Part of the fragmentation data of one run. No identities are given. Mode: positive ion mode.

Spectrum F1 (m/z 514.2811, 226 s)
m/z	Relative
514.2778	100.0
177.0569	36.7
328.1587	23.6
298.1099	20.4
219.1755	6.3
362.2747	6.1
140.0697	5.6
323.3733	5.2
81.0708	4.8

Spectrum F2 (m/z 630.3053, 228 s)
m/z	Relative
465.2416	100.0
466.2448	35.7
312.1617	26.9
305.2101	23.2
483.2524	18.7
294.1515	17.3
81.0701	15.1
231.0432	13.8
268.0872	13.0
396.1714	11.3
273.1890	10.8
145.0629	10.1
278.1907	7.7
484.2646	7.5
380.2321	7.4
555.2843	7.2
313.1689	6.7
362.2210	6.4

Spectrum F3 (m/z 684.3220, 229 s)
m/z	Relative
166.0500	100.0
178.0499	67.4
154.0499	33.1
194.0449	30.9
195.0520	15.8
275.2047	14.5
167.0554	8.7
81.0708	8.7
93.0710	8.4
119.0868	8.3
149.0979	8.1
140.0698	8.0
150.0560	7.4
138.0559	7.0
179.0557	4.7
447.3540	4.3
105.0707	4.1
145.1024	4.0

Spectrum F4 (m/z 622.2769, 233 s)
m/z	Relative
622.2764	100.0
493.2344	75.5
494.2379	30.0
349.1807	24.6
278.0784	10.9
184.0747	9.3
350.1881	5.2
475.2262	4.6
347.1690	4.1
221.0568	3.7
605.2802	3.5
523.3838	3.4
372.6809	2.9
242.7997	2.9
180.7866	2.8
78.0922	2.6

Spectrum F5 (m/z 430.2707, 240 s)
m/z	Relative
133.0648	100.0
430.2687	62.9
134.0681	23.7
318.1700	23.4
105.0706	8.3
81.0341	3.6
332.1872	3.4
226.9549	3.3
359.2028	3.1
138.0564	3.0
147.1181	2.9
123.0816	2.9
90.9775	2.7
371.0257	2.7
400.3242	2.6
149.1086	2.6
319.1780	2.5
158.9651	2.5

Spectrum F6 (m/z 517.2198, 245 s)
m/z	Relative
405.2244	100.0
406.2274	29.0
517.2147	17.1
349.2003	12.2
184.0757	10.4
137.0612	7.0
305.1081	6.9
104.1073	4.5
405.1762	4.4
471.1712	2.4
277.1822	2.1
117.0708	2.0
423.2470	2.0
140.0698	2.0
407.2367	2.0
134.9826	2.0
201.1296	1.7
125.0011	1.6

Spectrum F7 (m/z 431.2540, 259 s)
m/z	Relative
431.2538	100.0
293.2217	32.8
294.2253	7.6
140.0681	3.2
306.2061	3.1
105.0700	2.7
293.1907	1.8
149.1091	1.7
272.2262	1.7
136.1007	1.5
254.2156	0.6
90.9774	0.6
119.0866	0.6
319.1575	0.6
135.0810	0.5

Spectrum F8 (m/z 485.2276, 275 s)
m/z	Relative
373.2349	100.0
374.2372	28.3
134.9835	19.2
350.8982	13.8
469.2408	8.8
90.9774	7.8
81.0706	6.3
220.9364	6.1
140.0697	5.8
95.0862	3.9
119.0878	3.7
341.8517	3.7
99.0163	3.6

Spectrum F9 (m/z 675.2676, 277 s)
m/z	Relative
675.2663	100.0
644.2465	26.5
497.1821	21.9
657.2679	17.9
645.2607	16.4
643.2512	15.2
498.1952	14.5
658.2673	6.0
646.2686	5.1
557.2145	4.0
565.3781	3.4
195.8624	3.0
278.8985	3.0
84.0822	3.0
138.0945	3.0

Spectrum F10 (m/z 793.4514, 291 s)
m/z	Relative
437.1933	100.0
438.1967	29.7
379.2456	13.3
380.2488	3.1
439.1992	2.9

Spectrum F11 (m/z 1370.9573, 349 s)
m/z	Relative
495.2656	100.0
663.4536	80.1
551.3281	54.2
607.3909	54.0
439.2030	52.6
664.4568	43.1
496.2689	37.7
608.3942	25.9
552.3314	23.2
383.1407	20.1
440.2063	14.9
665.4603	7.6
708.5120	6.7
327.0775	5.7
497.2724	4.9
384.1444	4.8
609.3967	4.4
709.5142	3.4

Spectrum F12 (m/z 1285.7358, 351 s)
m/z	Relative
623.2863	100.0
545.2545	61.1
605.2761	44.7
624.2888	42.1
606.2797	20.3
546.2568	18.8
573.2497	13.5
177.0545	6.8
574.2544	5.8
495.2640	4.3
485.2328	4.1
625.2889	3.9
663.4672	3.0
623.1425	2.7
547.2717	2.7
486.2462	2.6
517.2685	2.5
459.2274	2.5

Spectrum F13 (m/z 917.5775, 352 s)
m/z	Relative
621.2703	100.0
639.2825	83.1
622.2733	54.9
579.2645	43.7
640.2955	32.0
565.2548	31.0
551.2737	29.8
503.2523	27.1
641.2797	27.1
562.2634	21.5
899.5843	21.3
259.1729	20.8
458.2143	20.4
590.2552	19.5
561.2532	12.0
589.2468	11.9
638.2810	11.5
293.1314	11.2

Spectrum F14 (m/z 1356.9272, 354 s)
m/z	Relative
495.2656	100.0
663.4536	64.9
439.2038	51.6
607.3903	49.8
551.3279	45.9
496.2694	31.2
664.4586	30.1
383.1396	19.2
552.3319	15.7
608.3971	14.1
440.2062	10.2
327.0826	5.5
597.4990	5.4
665.4733	3.4
384.1482	2.8
81.0706	2.7
1063.9397	2.2
177.0568	1.8

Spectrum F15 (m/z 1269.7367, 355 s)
m/z	Relative
607.2915	100.0
608.2946	41.1
547.2701	21.2
548.2731	8.2
609.2974	4.8
461.2320	4.0
460.2252	2.3
462.2367	1.1

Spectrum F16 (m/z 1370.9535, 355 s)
m/z	Relative
495.2655	100.0
663.4534	54.0
439.2029	51.5
551.3280	47.5
607.3908	40.6
496.2686	39.7
664.4568	32.2
608.3940	22.5
552.3313	21.7
383.1407	20.9
440.2062	16.8
497.2718	6.8
665.4602	6.8
384.1437	6.0
327.0774	5.8
708.5110	4.5
553.3334	4.2
609.3979	4.2

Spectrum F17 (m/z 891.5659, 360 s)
m/z	Relative
613.2640	100.0
612.2577	78.3
571.2545	67.6
423.2176	65.6
614.2671	34.4
539.2411	34.1
424.2213	31.8
570.2641	29.8
569.2678	21.5
572.2578	21.2
891.5692	18.9
495.2412	18.1
496.2478	17.4
849.5530	16.7
527.2621	14.1
483.2488	10.5
847.5919	10.3
568.2773	10.0

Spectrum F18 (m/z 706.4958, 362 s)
m/z	Relative
495.2657	100.0
439.2032	58.1
607.3908	55.3
551.3283	52.6
663.4536	38.0
383.1408	33.1
496.2689	26.3
608.3943	19.6
552.3316	16.8
440.2067	13.3
327.0772	13.2
664.4573	13.2
134.9817	7.1
595.4713	7.0
384.1436	6.1
609.3962	3.3
497.2708	2.8
665.4615	2.6

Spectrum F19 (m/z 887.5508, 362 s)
m/z	Relative
575.2648	100.0
473.2329	63.5
576.2678	43.8
609.2673	40.9
515.2433	38.3
459.2142	32.6
887.5604	27.6
591.2593	26.5
487.2503	24.6
474.2389	24.6
549.2595	23.0
460.2313	20.0
516.2582	19.4
608.2723	18.0
488.2612	17.2
610.2866	14.7
593.2794	13.5
592.2713	12.4

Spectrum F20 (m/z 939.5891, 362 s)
m/z	Relative
556.1955	100.0
629.2245	84.0
557.1989	51.8
630.2268	46.8
939.5956	31.1
558.1984	17.1
631.2252	16.7
497.1816	15.9
661.2462	10.5
219.1747	9.2
498.1924	7.3
662.2655	6.2
404.2147	6.2
569.2145	5.7
570.2153	5.3
597.2103	2.4
587.2263	2.3
464.2347	2.1

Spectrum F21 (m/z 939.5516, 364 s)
m/z	Relative
556.1953	100.0
629.2247	68.1
557.1992	54.3
630.2277	34.8
497.1809	20.6
558.1973	16.9
631.2294	15.3
498.1860	9.8
661.2614	7.4
662.2633	5.9
524.1782	5.7
527.2164	4.7
569.2153	4.6
570.2125	4.5
629.1270	2.7
663.2557	2.5
496.1832	2.4
587.2244	2.2

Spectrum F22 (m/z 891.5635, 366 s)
m/z	Relative
613.2641	100.0
423.2179	82.0
612.2576	81.0
571.2546	78.1
539.2412	50.4
614.2680	39.3
570.2607	34.2
424.2219	33.9
569.2764	33.6
572.2581	22.7
495.2385	22.1
496.2476	21.0
891.5638	18.1
509.2296	15.3
849.5548	15.2
527.2653	11.8
483.2406	11.7
481.2232	11.1

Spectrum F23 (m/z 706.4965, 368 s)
m/z	Relative
495.2656	100.0
439.2032	64.8
607.3909	61.3
551.3284	55.8
663.4537	42.2
134.9817	36.6
383.1404	35.9
595.4698	35.5
496.2688	24.4
608.3942	20.0
552.3315	16.7
664.4571	15.2
327.0773	13.3
429.1265	12.8
440.2075	11.8
596.4738	10.3
384.1441	7.6
573.4886	6.4

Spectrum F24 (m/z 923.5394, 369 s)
m/z	Relative
645.2525	100.0
537.2266	81.1
551.2057	58.4
646.2532	46.2
923.5405	44.2
538.2293	31.4
552.2077	21.8
627.2224	17.2
595.1924	15.8
613.2465	13.7
601.2473	12.4
569.2142	11.9
629.2388	9.5
523.2181	6.1
596.2128	6.0
583.2542	5.9
553.2245	5.9
81.0707	5.8

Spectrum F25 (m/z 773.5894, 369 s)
m/z	Relative
219.1745	100.0
773.5884	67.1
220.1781	17.3
203.1464	9.7
613.4461	8.9
277.1794	8.2
163.1120	5.9
137.0600	5.8
645.4836	4.3
303.1794	4.1
447.3565	4.1
95.0866	3.6
295.1948	3.6
117.0925	3.5
509.3506	3.2
184.0759	3.0
614.4626	3.0
249.1311	3.0

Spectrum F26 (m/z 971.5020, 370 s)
m/z	Relative
651.1935	100.0
652.1977	46.5
619.1658	45.1
623.1991	40.4
591.1759	31.5
620.1719	26.6
592.1876	18.4
653.2072	16.2
624.2150	14.6
661.2231	11.8
693.2179	10.0
694.2182	5.4
588.2026	4.8
662.2268	4.4
81.0706	4.1
102.0683	3.9
663.2377	3.8
593.1846	3.6

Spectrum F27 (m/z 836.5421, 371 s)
m/z	Relative
403.1499	100.0
494.1923	79.1
462.1659	64.4
404.1536	26.1
495.1944	24.2
463.1689	22.9
343.1291	15.0
416.1687	8.8
681.4622	8.8
682.4610	8.2
83.0863	7.5
434.1766	5.9
403.0994	4.7
526.2248	3.2
327.1372	3.2
388.1720	3.0
371.1297	2.8
447.3532	2.5

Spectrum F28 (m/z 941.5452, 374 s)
m/z	Relative
527.2052	100.0
528.2090	42.7
557.1978	41.4
631.2225	40.1
558.1966	34.9
581.2396	32.4
559.2354	27.0
630.2280	24.9
556.1945	16.2
632.2244	14.7
582.2421	14.0
941.5427	11.6
663.2451	11.1
629.2235	10.5
882.5243	10.1
881.5231	10.1
603.2249	9.0
560.2351	8.5

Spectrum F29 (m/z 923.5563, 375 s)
m/z	Relative
537.2259	100.0
538.2292	40.5
645.2653	25.5
923.5606	16.5
613.2421	11.5
646.2648	11.5
551.2053	10.4
539.2330	6.0
614.2453	4.8
552.2090	4.0
537.1483	3.4
537.1130	2.8
522.2029	2.7
581.2197	2.5
647.2623	2.5
595.2096	2.4
556.2087	2.0
627.2350	1.9

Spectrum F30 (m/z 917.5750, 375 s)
m/z	Relative
639.2819	100.0
565.2444	92.5
503.2444	88.8
579.2599	85.3
581.2394	54.1
640.2856	48.6
580.2631	47.5
917.5728	46.4
504.2469	35.5
566.2484	31.8
552.2740	31.0
607.2543	30.8
465.2294	30.1
521.2568	29.0
859.5389	28.7
599.2500	28.1
885.5557	15.8
399.1797	15.1

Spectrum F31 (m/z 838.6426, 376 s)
m/z	Relative
838.6375	100.0
117.0920	1.9
89.0604	1.8
133.0871	1.6
500.3265	1.5
613.4932	1.2
146.0951	1.2
175.1353	1.1
87.0447	1.1
818.1995	1.0
115.0764	1.0
124.0820	1.0
102.0682	1.0

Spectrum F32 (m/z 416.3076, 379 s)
m/z	Relative
151.0754	100.0
177.0909	30.4
191.1067	25.8
119.0856	18.5
205.1223	15.9
152.0787	15.2
178.0963	8.0
95.0865	7.8
105.0709	7.3
165.0930	6.3
120.0902	5.9
135.0817	5.7
157.1028	5.4
121.1023	5.3
131.0866	5.3
145.1027	5.1
81.0704	4.1
133.1023	3.4

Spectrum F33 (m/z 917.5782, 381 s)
m/z	Relative
503.2442	100.0
639.2816	99.6
579.2603	95.9
565.2447	72.3
640.2855	49.8
580.2653	46.1
917.5742	44.7
521.2549	39.9
504.2476	38.0
465.2287	35.0
607.2545	34.6
566.2480	32.3
552.2726	32.0
885.5521	32.0
886.5576	23.5
547.2344	21.3
581.2728	19.9
480.2519	14.8

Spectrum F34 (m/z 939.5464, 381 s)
m/z	Relative
556.1952	100.0
629.2250	74.5
557.1976	54.8
601.2304	45.8
602.2326	42.5
630.2278	40.8
603.2305	23.8
558.1960	16.6
631.2261	15.5
525.2164	14.6
497.1802	12.8
526.2177	11.1
555.1874	10.1
527.2086	9.9
661.2451	9.8
569.2040	7.1
662.2457	6.9
513.1758	6.6

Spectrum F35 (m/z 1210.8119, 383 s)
m/z	Relative
259.1689	100.0
260.1724	15.7
203.1066	11.9
257.1535	6.5
201.0910	4.1
258.1565	3.1
188.0858	1.9
204.1132	1.7
202.0978	1.5
447.3556	1.4
219.1774	1.4
261.1798	1.3

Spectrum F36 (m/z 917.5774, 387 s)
m/z	Relative
639.2815	100.0
503.2438	98.6
579.2600	91.7
565.2443	83.2
580.2644	50.6
640.2852	49.6
607.2544	47.5
917.5745	46.0
504.2478	37.2
885.5532	35.9
465.2285	35.8
521.2548	33.8
552.2731	33.3
566.2477	32.4
886.5577	27.2
547.2346	20.1
641.2940	19.2
581.2720	17.1

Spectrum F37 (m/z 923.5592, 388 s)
m/z	Relative
537.2259	100.0
538.2293	40.3
645.2724	33.7
923.5623	17.3
646.2760	16.4
613.2579	7.9
539.2336	5.3
614.2610	5.0
581.2259	4.5
569.2621	3.0
582.2285	2.9
117.0919	2.8
647.2590	1.7
556.2037	1.5
522.2067	1.4
102.0685	1.4
571.2399	1.1
523.2147	1.1

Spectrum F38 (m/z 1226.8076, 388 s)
m/z	Relative
259.1690	100.0
260.1724	16.2
203.1066	15.3
219.1745	7.6
217.1588	2.5
188.0833	2.0
204.1104	1.7
163.1118	1.7
161.0962	1.7
275.1641	1.2
220.1778	1.0
447.3474	1.0

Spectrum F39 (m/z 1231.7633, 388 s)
m/z	Relative
219.1746	100.0
369.2039	37.1
259.1693	32.0
1198.7888	27.6
1199.7917	26.3
260.1765	24.3
301.1826	21.9
413.2383	20.1
631.4065	17.9
220.1814	17.1
704.4299	15.2
703.4264	12.6
1200.7987	9.5
937.5709	9.0
261.1794	8.8
427.2495	8.1
733.4451	6.8
938.5862	6.1

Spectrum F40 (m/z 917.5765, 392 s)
m/z	Relative
503.2441	100.0
579.2601	78.8
565.2447	75.4
639.2820	70.9
607.2548	54.3
580.2642	41.6
885.5516	40.8
504.2475	40.1
552.2731	38.3
521.2548	37.6
886.5566	34.3
640.2860	33.4
566.2476	30.2
465.2289	29.6
547.2332	25.4
608.2584	19.6
606.2487	19.5
522.2577	13.8

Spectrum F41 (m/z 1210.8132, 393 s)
m/z	Relative
259.1690	100.0
260.1723	16.6
203.1066	11.8
259.1436	5.2
219.1746	3.3
415.1754	2.1
217.1588	1.5
188.0833	1.5
204.1101	1.4
161.0983	1.2
163.1117	1.1

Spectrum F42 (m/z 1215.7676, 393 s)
m/z	Relative
219.1747	100.0
1215.7678	71.1
259.1728	33.6
369.2083	24.0
553.3964	12.2
260.1762	11.0
313.1831	10.1
220.1799	9.2
105.0018	8.6
261.1785	7.7
203.1086	7.4
1070.5842	7.3
385.1819	6.9
264.3158	6.7
203.1463	6.7
373.9277	6.2
201.2380	5.5
136.1732	5.0

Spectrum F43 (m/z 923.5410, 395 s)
m/z	Relative
645.2316	100.0
646.2530	44.6
923.5328	40.4
537.2244	38.5
595.2078	18.5
551.2161	12.9
596.2040	11.3
538.2339	7.2
601.2506	6.6
647.2510	6.1
755.4711	5.3
95.0861	4.6
538.0863	4.2
117.0922	4.0
146.0963	3.8
552.2207	3.6
281.1306	3.6
159.8351	3.5

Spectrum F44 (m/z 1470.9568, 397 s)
m/z	Relative
556.1948	100.0
629.2251	94.2
557.1984	67.4
630.2283	59.5
558.1980	28.4
631.2252	25.6
498.1926	6.3
497.1879	6.3
569.2149	5.1
629.1304	4.9
1228.4189	4.9
524.1707	4.7
940.5670	4.2
747.5143	4.2
820.0997	3.9
235.0881	3.8
296.2063	3.7
116.0582	3.5

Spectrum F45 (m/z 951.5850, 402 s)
m/z	Relative
951.5945	100.0
597.2352	71.0
598.2428	42.2
539.2374	34.0
884.4835	31.2
458.1797	30.3
641.2711	26.5
633.2672	24.3
883.4652	21.5
609.2408	21.0
672.2863	20.6
673.2838	18.4
440.1623	16.6
538.2202	15.5
581.2454	12.4
605.2488	11.5
580.2308	11.4
596.2647	10.2

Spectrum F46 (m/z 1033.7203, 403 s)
m/z	Relative
134.9818	100.0
597.4856	87.5
709.4797	65.8
347.2195	40.6
598.4890	37.4
710.4807	25.9
459.2117	21.4
575.5049	16.7
95.0855	12.2
81.0708	10.8
109.1023	8.1
348.2292	8.1
83.0865	7.0
576.5188	6.2
453.2411	5.2
599.4933	4.3
597.3951	3.5
460.2206	3.4

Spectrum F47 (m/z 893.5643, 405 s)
m/z	Relative
539.2409	100.0
540.2437	39.9
615.2740	14.7
541.2477	13.4
583.2516	12.6
614.2737	10.2
582.2519	10.1
523.2344	10.0
555.2627	9.9
495.2460	7.5
524.2424	6.4
584.2671	5.5
526.2631	5.3
616.2828	5.2
479.2511	4.8
539.1649	3.6
496.2466	2.3
527.2673	2.1

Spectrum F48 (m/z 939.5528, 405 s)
m/z	Relative
556.1959	100.0
629.2261	77.3
557.1981	51.8
630.2288	39.2
497.1809	15.2
558.1970	14.6
631.2269	13.0
498.1840	6.9
569.2052	6.5
661.2546	6.3
683.3593	5.1
570.2110	4.7
662.2582	3.8
659.3622	3.5
663.2437	2.7
521.3077	2.5
587.2141	2.3
524.1646	2.3

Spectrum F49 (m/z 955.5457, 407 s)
m/z	Relative
645.2190	100.0
555.1876	94.2
627.2087	88.1
513.1768	81.6
572.1906	76.7
646.2202	57.6
628.2114	52.4
556.1930	47.9
573.1920	46.7
677.2463	45.5
514.1799	41.2
523.1757	36.0
678.2470	28.4
647.2350	18.9
629.2256	17.2
557.2010	17.1
574.2061	15.3
609.2159	14.7

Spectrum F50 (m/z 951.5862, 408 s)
m/z	Relative
597.2350	100.0
598.2388	47.3
951.5801	41.8
538.2197	30.3
539.2268	24.6
641.2598	19.6
599.2585	17.0
613.2757	17.0
553.2545	16.2
563.2396	15.6
480.2261	15.4
673.2956	15.4
672.2893	15.3
163.1136	14.0
919.5738	13.3
581.2477	12.9
107.0506	12.7
580.2417	12.6

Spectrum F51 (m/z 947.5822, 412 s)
m/z	Relative
637.2656	100.0
669.2938	38.9
916.5662	37.1
915.5644	34.6
577.2447	34.4
638.2703	32.1
636.2573	27.8
622.2429	22.0
578.2479	17.7
605.2403	17.0
621.2339	17.0
563.2303	15.7
670.2963	14.3
535.2366	13.0
623.2422	10.4
595.2595	9.9
349.2013	9.5
545.2220	9.2

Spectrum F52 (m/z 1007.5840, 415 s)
m/z	Relative
939.6011	100.0
940.6057	61.1
556.1959	35.6
629.2228	27.7
683.3604	24.3
557.2108	23.4
731.3286	15.5
630.2411	14.0
659.3725	13.5
671.2980	11.9
941.6282	11.5
308.1437	9.5
684.3702	5.6
318.1653	5.3
497.1866	5.2
730.3124	5.2
521.3179	5.2
697.2731	4.9

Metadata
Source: Zea mays with Bacillus subtilis
Acquired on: Q-Exactive
Preparation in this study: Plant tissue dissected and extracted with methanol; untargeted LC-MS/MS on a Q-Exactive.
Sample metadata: treatment: Bacillus subtilis inoculation; material: corn plant tissue; extract: methanol
Project: Corn-Bacillus Interaction V
Keywords: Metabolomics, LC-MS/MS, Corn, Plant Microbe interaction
